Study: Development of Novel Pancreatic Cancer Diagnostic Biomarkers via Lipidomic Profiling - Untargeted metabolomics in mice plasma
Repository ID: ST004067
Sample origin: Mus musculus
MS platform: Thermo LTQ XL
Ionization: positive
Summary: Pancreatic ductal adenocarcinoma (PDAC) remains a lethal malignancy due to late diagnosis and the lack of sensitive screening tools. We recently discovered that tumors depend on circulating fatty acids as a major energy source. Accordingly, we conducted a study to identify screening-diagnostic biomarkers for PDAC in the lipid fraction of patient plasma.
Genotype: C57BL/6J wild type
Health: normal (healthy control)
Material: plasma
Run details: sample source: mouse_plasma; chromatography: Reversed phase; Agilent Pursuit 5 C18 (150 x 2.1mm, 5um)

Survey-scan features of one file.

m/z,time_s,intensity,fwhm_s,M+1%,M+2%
834.597,425,5.0e5,5,-,-
734.565,426,3.8e5,4,-,-
782.563,428,2.0e5,3,-,-
760.582,429,2.5e6,8,43,12
115.284,433,3.2e5,2,-,-
810.596,436,1.3e6,7,50,-
383.365,436,3.2e5,6,-,-
259.203,439,3.7e5,10,-,-
185.092,440,5.0e5,10,-,-
143.045,440,3.5e5,10,-,-
259.281,440,3.4e5,14,-,-
115.014,440,2.1e5,6,-,-
786.596,444,2.0e6,19,-,-
788.603,444,2.9e5,9,-,-
808.578,444,2.8e5,14,-,-
787.600,445,9.7e5,20,-,-
421.399,451,3.5e5,8,-,-
115.290,453,2.3e5,4,-,-
185.092,457,3.8e5,7,-,-
480.511,465,5.4e6,9,33,-
812.612,466,4.6e5,10,-,-
195.035,469,4.2e5,24,-,-
259.281,470,5.2e5,25,-,-
391.282,474,4.8e5,29,-,-
135.101,474,4.5e5,32,-,-
270.314,475,7.9e6,14,-,-
259.201,475,1.0e6,25,-,-
104.106,475,8.7e5,15,-,-
79.075,475,6.5e5,52,-,-
143.045,475,6.1e5,26,-,-
271.317,477,1.6e6,12,-,-
259.189,477,9.8e5,7,-,-
494.527,481,6.1e5,9,-,-
135.101,484,3.8e5,5,-,-
788.613,488,1.0e6,11,48,-
104.106,494,7.0e5,14,-,-
135.101,495,4.0e5,4,-,-
494.527,495,5.8e5,10,-,-
259.201,495,9.6e5,12,-,-
259.281,498,6.3e5,12,-,-
461.353,501,4.7e5,7,-,-
104.106,505,8.8e5,18,-,-
286.309,506,3.5e7,70,19,2
259.189,509,1.3e6,13,-,-
259.263,511,7.2e5,13,-,-
647.456,519,1.4e6,9,47,-
104.106,521,8.3e5,7,-,-
508.542,525,5.8e6,12,37,-
259.201,530,1.3e6,48,-,-
259.281,530,7.8e5,46,-,-
391.282,530,7.7e5,50,-,-
302.143,530,6.9e5,49,-,-
309.202,530,5.2e5,6,-,-
104.106,535,7.7e5,8,-,-
877.721,539,5.7e5,6,-,-
463.445,541,1.5e7,10,30,4
813.681,550,1.1e6,11,-,-
104.106,562,1.0e6,13,-,-
365.301,566,5.0e5,3,-,-
536.573,569,5.1e5,3,-,-
171.098,572,4.6e5,3,-,-
259.281,574,8.6e5,24,-,-
483.453,577,5.1e5,12,-,-
258.278,582,5.1e6,149,-,-
259.201,582,1.3e6,24,-,-
393.295,590,5.5e5,13,-,-
259.281,591,7.3e5,7,-,-
259.201,592,1.2e6,12,-,-
536.573,605,3.5e6,17,39,-
259.201,607,1.2e6,3,-,-
482.951,612,1.0e6,113,-,-
259.281,630,9.0e5,25,-,-
259.201,635,1.3e6,30,-,-
383.814,648,5.8e5,13,-,-
461.354,651,9.2e5,126,-,-
171.098,657,5.8e5,14,-,-
104.106,684,6.0e5,10,-,-
393.295,691,7.1e5,190,-,-
369.350,694,7.8e5,34,-,-
104.106,699,6.7e5,7,-,-
282.174,706,4.6e5,8,-,-
629.577,709,7.5e5,12,-,-
104.106,709,6.0e5,3,-,-
282.175,722,4.9e5,4,-,-
522.558,724,6.4e5,9,-,-
171.098,724,6.1e5,63,-,-
282.174,737,5.1e5,7,-,-
115.014,747,6.5e5,170,-,-
282.174,747,4.8e5,4,-,-
880.741,758,6.5e5,41,-,-
282.174,762,4.8e5,12,-,-
879.738,764,1.1e6,49,-,-
104.106,768,7.0e5,26,-,-
282.174,768,4.4e5,3,-,-
282.174,774,4.8e5,9,-,-
282.174,788,4.5e5,7,-,-
209.051,803,1.2e6,547,-,-
533.524,803,7.6e6,17,-,-
369.349,806,3.3e6,32,27,-
534.527,806,2.6e6,17,-,-
